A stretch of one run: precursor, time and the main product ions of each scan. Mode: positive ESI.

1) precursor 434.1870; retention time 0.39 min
MAJOR [20-100%]: 434.1889; 169.0961; 201.0678. MODERATE [5-20%]: 392.1790; 127.0854; 416.1764; 323.1555; 272.1408; 240.1675; 257.1949; 289.1694; 374.1682; 159.0592; 306.1242; 151.0826; 170.0983; 84.0788; 304.1125; 267.1764; 375.1551. MINOR [0-5%]: 202.0711; 183.1134.

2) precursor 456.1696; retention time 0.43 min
MAJOR [20-100%]: 456.1696. MODERATE [5-20%]: 279.1777; 390.2084; 391.2116; 110.0612; 345.1384; 140.0687. MINOR [0-5%]: 280.1814; 156.0741; 395.1927; 438.1617; 454.2206; 371.1110; 154.0519; 303.1752; 305.1673.

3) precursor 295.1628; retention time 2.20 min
MAJOR [20-100%]: 295.1639; 195.1108. MODERATE [5-20%]: 196.1158; 177.0994; 95.0587; 133.0748; 136.0733; 158.9282; 84.9573; 214.9175; 206.9269; 249.1620.

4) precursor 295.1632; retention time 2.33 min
MAJOR [20-100%]: 295.1643; 195.1116; 133.0740. MODERATE [5-20%]: 177.0999; 196.1151; 101.0574. MINOR [0-5%]: 83.0474; 95.0594; 121.0741; 158.9250; 134.0781.

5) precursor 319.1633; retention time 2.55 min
MAJOR [20-100%]: 319.1638; 219.1114. MODERATE [5-20%]: 119.0591; 220.1155. MINOR [0-5%]: 84.0798; 101.0574; 159.1174; 83.0478; 201.1009; 221.1282; 175.0578; 284.0494; 123.0818.

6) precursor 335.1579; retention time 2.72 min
MAJOR [20-100%]: 335.1586; 235.1068. MODERATE [5-20%]: 135.0527; 236.1090. MINOR [0-5%]: 238.1262; 294.9007; 157.0998; 275.1440; 280.9371; 130.9981; 116.0701; 136.0824; 300.1321; 276.8903; 140.0988; 84.0795; 161.0597; 208.1151; 141.0992; 208.1352; 262.9245.

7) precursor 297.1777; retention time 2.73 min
MAJOR [20-100%]: 297.1805. MODERATE [5-20%]: 84.0798; 279.1703; 180.1010. MINOR [0-5%]: 197.1293; 214.9178; 110.0717; 130.9976; 83.0514; 139.0839; 162.0893; 159.1178; 188.9156; 152.0698; 234.1459; 124.0936; 175.1233.

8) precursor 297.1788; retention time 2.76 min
MAJOR [20-100%]: 297.1797. MODERATE [5-20%]: 197.1279; 279.1678; 198.1111. MINOR [0-5%]: 130.0619; 71.0665; 189.0376; 123.0818; 206.0766; 84.0806; 70.0643; 130.0804; 140.9124; 253.1586; 110.0710; 214.9176.

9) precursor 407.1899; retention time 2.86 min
MAJOR [20-100%]: 407.1893; 349.1814. MODERATE [5-20%]: 350.1883. MINOR [0-5%]: 116.0691; 86.0918; 243.0749; 274.1193; 110.0709; 234.0202; 70.0637; 167.0841; 264.1437; 310.1489; 277.0770; 166.1041; 180.1012; 121.0644; 191.0203; 307.1385; 405.2530.

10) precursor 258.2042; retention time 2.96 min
MAJOR [20-100%]: 240.1942; 258.2039; 222.1841. MODERATE [5-20%]: 241.1956; 223.1878. MINOR [0-5%]: 158.9257; 81.0680; 107.0823; 130.9957; 123.1134; 70.0632; 79.0536; 84.0806; 82.0651; 86.0969; 67.0533; 110.0684; 242.2024.

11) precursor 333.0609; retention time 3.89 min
MAJOR [20-100%]: 333.0622. MODERATE [5-20%]: 257.1262; 285.1244; 294.9008; 289.1905; 203.1021; 229.1306; 91.0540; 205.1351; 147.1097; 81.0684; 274.8981; 84.0799; 226.9075; 210.1163; 258.1312; 258.9819; 132.0807.

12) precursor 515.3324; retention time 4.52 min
MAJOR [20-100%]: 515.3331. MODERATE [5-20%]: 513.3220; 130.9995. MINOR [0-5%]: 431.1688; 263.1295; 397.3164.

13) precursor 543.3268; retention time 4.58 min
MAJOR [20-100%]: 543.3294. MODERATE [5-20%]: 429.2989. MINOR [0-5%]: 541.3034; 411.2856; 499.3462; 447.2361; 527.1976; 87.0545; 430.3074.

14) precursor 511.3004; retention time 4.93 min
MAJOR [20-100%]: 511.3012; 447.2401; 465.2526. MODERATE [5-20%]: 483.2642; 509.2873; 467.2536. MINOR [0-5%]: 448.2450; 474.2657; 105.0701; 411.1801; 157.0984; 429.3437; 485.2581; 464.2473.

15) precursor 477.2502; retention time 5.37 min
MAJOR [20-100%]: 449.2560; 431.2464; 450.2598; 465.2541. MODERATE [5-20%]: 432.2496; 413.2335; 395.2239; 447.2442; 429.2367; 414.2349; 149.0955; 187.1433. MINOR [0-5%]: 147.1149; 431.1783; 287.2037; 411.2392; 475.3372; 111.0421; 188.1492; 174.0220; 435.2438.

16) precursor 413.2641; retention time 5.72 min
MAJOR [20-100%]: 411.2491; 413.2650. MINOR [0-5%]: 147.1127; 352.8731; 378.3331.

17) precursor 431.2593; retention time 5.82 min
MAJOR [20-100%]: 431.2613. MODERATE [5-20%]: 373.2559. MINOR [0-5%]: 374.2535; 119.0827; 147.0022.

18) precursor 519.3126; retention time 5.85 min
MAJOR [20-100%]: 519.3144. MODERATE [5-20%]: 461.3085. MINOR [0-5%]: 462.3094; 463.3138; 121.0997; 274.9132.

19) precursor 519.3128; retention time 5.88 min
MAJOR [20-100%]: 519.3139. MODERATE [5-20%]: 461.3068; 449.2584. MINOR [0-5%]: 467.2664; 431.2492; 426.0652; 450.2678; 462.3272.

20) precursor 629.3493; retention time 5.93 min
MAJOR [20-100%]: 629.3499; 427.2310. MODERATE [5-20%]: 225.1084; 428.2334. MINOR [0-5%]: 559.2778; 357.1527; 111.0040; 365.2361; 226.1145; 323.1558.

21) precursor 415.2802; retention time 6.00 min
MAJOR [20-100%]: 415.2813; 413.2659. MODERATE [5-20%]: 357.2775; 355.2627. MINOR [0-5%]: 358.2850; 247.1678; 147.1154; 107.0826; 135.1159; 95.0837; 337.2512; 161.1311; 215.1765; 321.2580; 119.0843; 261.1832; 195.1356; 338.2571; 163.1504; 216.1790; 373.2691; 175.1454.

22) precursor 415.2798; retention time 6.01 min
MAJOR [20-100%]: 415.2805; 413.2651. MODERATE [5-20%]: 357.2777. MINOR [0-5%]: 135.1183; 215.1774; 161.1315; 355.2581; 148.1198; 221.1538; 147.1134; 189.1640; 209.1533; 109.0981; 358.2785; 359.2868; 105.0682; 149.1295; 121.0984; 301.2159; 319.2431; 337.2510; 159.1136.

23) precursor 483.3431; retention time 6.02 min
MAJOR [20-100%]: 483.3438; 437.2630. MODERATE [5-20%]: 481.3263; 438.2668; 435.2457; 357.2739; 431.2477. MINOR [0-5%]: 95.0835; 439.2481; 173.1341; 455.2701; 215.1824; 423.1885; 299.2586.

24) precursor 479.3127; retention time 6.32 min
MAJOR [20-100%]: 479.3130. MINOR [0-5%]: 411.1033; 386.9462; 353.1378.

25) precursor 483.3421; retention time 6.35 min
MAJOR [20-100%]: 483.3435; 481.3271. MINOR [0-5%]: 480.3149.

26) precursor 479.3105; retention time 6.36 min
MAJOR [20-100%]: 136.9189.

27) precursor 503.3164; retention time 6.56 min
MAJOR [20-100%]: 503.3190. MODERATE [5-20%]: 445.3124. MINOR [0-5%]: 446.3153; 501.2952.

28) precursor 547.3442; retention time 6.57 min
MAJOR [20-100%]: 547.3452. MODERATE [5-20%]: 489.3396. MINOR [0-5%]: 490.3380; 501.2883.

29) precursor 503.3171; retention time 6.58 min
MAJOR [20-100%]: 503.3188. MODERATE [5-20%]: 445.3154. MINOR [0-5%]: 446.3191; 501.2965; 465.3375; 427.8090; 229.8769.

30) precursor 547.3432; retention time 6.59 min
MAJOR [20-100%]: 547.3461. MODERATE [5-20%]: 489.3417. MINOR [0-5%]: 490.3394; 501.2908; 161.1348.

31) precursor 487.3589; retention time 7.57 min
MAJOR [20-100%]: 487.3608; 375.1694. MODERATE [5-20%]: 319.1089; 263.0491; 264.0473; 376.1708. MINOR [0-5%]: 130.9991; 431.2303.

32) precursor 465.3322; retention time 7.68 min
MAJOR [20-100%]: 465.3334. MINOR [0-5%]: 151.0781; 161.1300.

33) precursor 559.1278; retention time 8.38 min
MAJOR [20-100%]: 559.1299. MINOR [0-5%]: 64.9769.

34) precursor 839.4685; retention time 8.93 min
MAJOR [20-100%]: 839.4764. MODERATE [5-20%]: 567.3085. MINOR [0-5%]: 751.4310; 568.3194; 295.1486; 479.2693; 752.4264; 655.3201; 383.1668; 663.3765.

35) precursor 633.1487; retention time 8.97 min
MAJOR [20-100%]: 633.1489. MINOR [0-5%]: 357.0660; 631.4095; 184.8891.

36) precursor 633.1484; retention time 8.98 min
MAJOR [20-100%]: 633.1500. MINOR [0-5%]: 357.0636; 287.0098; 223.0622; 355.0749; 184.8883; 473.2876; 224.0659; 301.0634; 356.0692; 631.4415; 359.0367; 361.0301.

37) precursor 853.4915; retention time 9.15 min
MAJOR [20-100%]: 853.4944. MINOR [0-5%]: 765.4469; 766.4551; 581.3321; 242.8411; 479.2607; 383.1634.

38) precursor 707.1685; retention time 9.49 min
MAJOR [20-100%]: 707.1690. MINOR [0-5%]: 357.0650; 284.8101; 225.0603; 356.0717; 223.0582; 361.0329; 285.0504; 358.0636.

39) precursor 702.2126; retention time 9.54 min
MAJOR [20-100%]: 355.0695; 223.0630; 356.0671; 359.0262; 299.0563; 281.0496; 429.0851; 297.0763; 430.0830; 285.0084; 286.0110; 266.9981; 342.0229; 300.0580; 80.9462.

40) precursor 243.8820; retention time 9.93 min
MAJOR [20-100%]: 124.0853; 148.0864. MODERATE [5-20%]: 133.9729; 115.9606; 228.8967; 210.8808; 230.8944; 116.9701; 185.0815; 202.8643; 212.8758; 144.0554. MINOR [0-5%]: 94.9409.

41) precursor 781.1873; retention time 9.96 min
MAJOR [20-100%]: 781.1889. MINOR [0-5%]: 357.0637; 355.0672; 284.8127; 359.0256; 356.0724; 225.0663; 223.0611; 281.0537; 301.0579; 361.0228; 216.9221; 137.0550; 299.0589; 344.7744; 373.0968; 224.0665; 285.0060; 429.0962; 371.0978; 360.0262; 447.1161.

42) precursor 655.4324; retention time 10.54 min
MAJOR [20-100%]: 655.4343; 460.2950; 461.2989; 445.2691. MODERATE [5-20%]: 446.2709; 462.3010. MINOR [0-5%]: 447.2789; 478.3069; 417.2335; 211.0875; 443.2887; 653.3876; 253.1113; 209.0788; 190.9025; 117.9558.

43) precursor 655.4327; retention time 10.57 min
MAJOR [20-100%]: 655.4354; 460.2952; 461.2959. MODERATE [5-20%]: 445.2708; 417.2497; 446.2772; 283.1170; 193.0809. MINOR [0-5%]: 443.2899; 123.0409; 475.1480.

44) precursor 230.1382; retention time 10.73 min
MAJOR [20-100%]: 148.0858; 230.1398. MODERATE [5-20%]: 118.9656; 107.0610; 128.9621; 149.0861; 119.9706; 74.9402. MINOR [0-5%]: 172.0880; 169.0027.

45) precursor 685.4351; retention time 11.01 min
MAJOR [20-100%]: 685.4332. MODERATE [5-20%]: 80.9476. MINOR [0-5%]: 265.1027.

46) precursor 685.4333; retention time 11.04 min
MAJOR [20-100%]: 685.4373. MODERATE [5-20%]: 216.9225; 197.0761; 209.0775; 237.1072; 132.9847; 451.2314; 243.9400; 683.2799; 295.1117. MINOR [0-5%]: 221.0755; 283.1070.

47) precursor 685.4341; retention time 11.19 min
MAJOR [20-100%]: 685.4365.

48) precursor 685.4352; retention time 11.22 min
MAJOR [20-100%]: 685.4362.

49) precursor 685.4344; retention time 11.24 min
MAJOR [20-100%]: 685.4365.

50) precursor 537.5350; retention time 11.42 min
MAJOR [20-100%]: 282.2786. MODERATE [5-20%]: 281.2913; 283.2826; 299.3043; 90.9754; 147.0017; 175.0351; 209.0766. MINOR [0-5%]: 237.1107; 137.0536; 284.2846; 64.9755; 535.3286; 123.0367; 158.9616; 349.1593; 481.2394; 107.9641; 216.9170; 537.5311; 267.1171; 80.9454.

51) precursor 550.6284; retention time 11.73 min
MAJOR [20-100%]: 550.6268. MODERATE [5-20%]: 158.9616; 298.3422; 123.0396; 209.0749; 90.9754; 80.9467; 107.9675; 237.1152. MINOR [0-5%]: 267.1274; 548.6146.

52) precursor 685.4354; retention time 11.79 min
MAJOR [20-100%]: 685.4368. MODERATE [5-20%]: 226.9498. MINOR [0-5%]: 158.9639; 216.9201; 123.0408; 175.0313; 132.9843; 193.0817; 683.4300; 90.9777; 683.3536; 617.3300; 447.0231; 550.9804; 179.0647; 343.2282.

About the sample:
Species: Mus musculus
Instrument: maXis
Preparation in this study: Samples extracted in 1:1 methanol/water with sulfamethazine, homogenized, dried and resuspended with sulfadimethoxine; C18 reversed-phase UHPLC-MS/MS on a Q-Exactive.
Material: feces
Time: day 9 of C21
Treatment: activating DREADD virus with C21
Genotype: TH-Cre
